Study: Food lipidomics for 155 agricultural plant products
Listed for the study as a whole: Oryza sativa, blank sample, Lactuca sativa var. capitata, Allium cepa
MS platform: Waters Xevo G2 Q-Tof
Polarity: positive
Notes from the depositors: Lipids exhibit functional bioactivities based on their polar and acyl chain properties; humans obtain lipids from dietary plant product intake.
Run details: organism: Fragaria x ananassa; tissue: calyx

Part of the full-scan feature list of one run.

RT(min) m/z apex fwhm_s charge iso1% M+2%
0.48 307.260 4.6e2 5 - - -
0.48 199.176 4.5e2 5 - - -
0.48 169.132 3.4e2 3 - - -
0.48 337.237 7.1e2 6 - - -
0.48 171.153 5.0e2 3 - - -
0.48 273.185 3.6e2 5 - - -
0.49 666.421 1.2e3 5 - - -
0.49 291.191 1.0e3 6 - - -
0.49 287.236 1.0e3 4 - - -
0.49 133.097 4.8e2 2 - - -
0.49 634.406 4.1e2 2 - - -
0.49 182.986 3.4e2 6 - - -
0.49 283.157 7.3e2 7 - - -
0.49 651.416 6.2e2 4 - - -
0.49 149.930 5.8e2 2 - - -
0.49 229.144 5.4e2 10 - - -
0.49 507.294 5.4e2 5 - - -
0.49 524.379 5.1e2 8 - - -
0.49 467.301 4.5e2 13 - - -
0.49 228.197 4.0e2 8 - - -
0.50 453.331 1.5e3 7 - - -
0.50 405.311 7.8e2 7 - - -
0.50 507.360 7.4e2 2 - - -
0.50 190.953 6.6e2 3 - - -
0.50 536.378 4.1e2 2 - - -
0.50 467.313 3.8e2 5 - - -
0.50 458.353 3.7e2 7 - - -
0.51 255.159 1.7e3 9 - - -
0.51 217.152 4.4e2 2 - - -
0.51 309.208 3.4e2 3 - - -
0.52 137.058 1.0e3 7 - - -
0.52 307.186 5.0e2 4 - - -
0.52 205.157 3.9e2 12 - - -
0.52 501.319 3.8e2 2 - - -
0.53 287.239 6.7e2 5 - - -
0.53 295.226 6.6e2 4 - - -
0.53 536.404 5.2e2 6 - - -
0.53 125.096 4.5e2 5 - - -
0.53 184.097 4.0e2 2 - - -
0.53 109.102 3.2e2 6 - - -
0.54 175.109 8.6e2 7 - - -
0.54 183.142 5.1e2 12 - - -
0.54 485.328 6.1e2 3 - - -
0.54 550.410 4.5e2 5 - - -
0.56 506.355 1.9e3 9 - - -
0.56 197.000 8.5e2 9 - - -
0.56 527.340 7.3e2 5 - - -
0.56 239.203 6.2e2 8 - - -
0.56 187.148 3.5e2 8 - - -
0.57 523.376 1.4e3 5 - - -
0.57 527.330 1.0e3 11 1 35 -
0.57 520.366 9.5e2 12 - - -
0.57 289.119 7.7e2 3 - - -
0.57 423.244 7.6e2 9 - - -
0.57 133.101 4.2e2 7 - - -
0.57 249.146 3.6e2 5 - - -
0.57 221.153 3.4e2 4 - - -
0.58 249.203 8.1e2 10 - - -
0.58 170.129 4.2e2 11 - - -
0.58 303.228 3.8e2 6 - - -
0.58 197.157 3.7e2 7 - - -
0.60 504.346 1.7e3 7 - - -
0.60 185.106 9.8e2 8 - - -
0.60 433.310 9.6e2 6 - - -
0.60 222.190 5.6e2 6 - - -
0.60 407.314 3.6e2 5 - - -
0.60 534.378 3.5e2 11 - - -
0.60 636.406 3.4e2 4 - - -
0.61 149.931 5.1e2 12 - - -
0.61 632.367 3.7e2 6 - - -
0.61 423.325 3.6e2 11 - - -
0.63 423.236 6.7e2 10 - - -
0.64 185.109 8.8e2 7 - - -
0.64 521.371 6.7e2 4 - - -
0.64 483.294 3.3e2 10 - - -
0.65 284.188 4.0e2 10 - - -
0.65 554.127 3.8e2 6 - - -
0.65 329.067 3.4e2 6 - - -
0.67 441.336 1.0e3 13 1 29 -
0.67 327.064 5.7e2 4 - - -
0.67 228.270 4.6e2 6 - - -
0.67 511.147 3.2e2 6 - - -
0.68 489.355 5.3e2 8 - - -
0.69 553.128 1.5e3 6 - - -
0.69 224.156 4.7e2 3 - - -
0.72 332.014 1.2e3 7 - - -
0.72 556.126 7.1e2 3 - - -
0.72 147.933 5.9e2 6 - - -
0.72 509.148 4.5e2 7 - - -
0.72 488.342 3.2e2 10 - - -
0.72 652.444 5.8e2 16 - - -
0.72 181.122 4.6e2 8 - - -
0.73 149.131 1.2e3 10 - - -
0.73 303.047 4.2e2 6 - - -
0.74 149.931 7.1e2 4 - - -
0.74 327.069 6.4e2 5 - - -
0.75 202.123 1.7e3 6 - - -
0.75 479.088 4.0e2 7 - - -
0.77 177.126 1.5e3 6 - - -
0.78 321.247 5.4e2 3 - - -
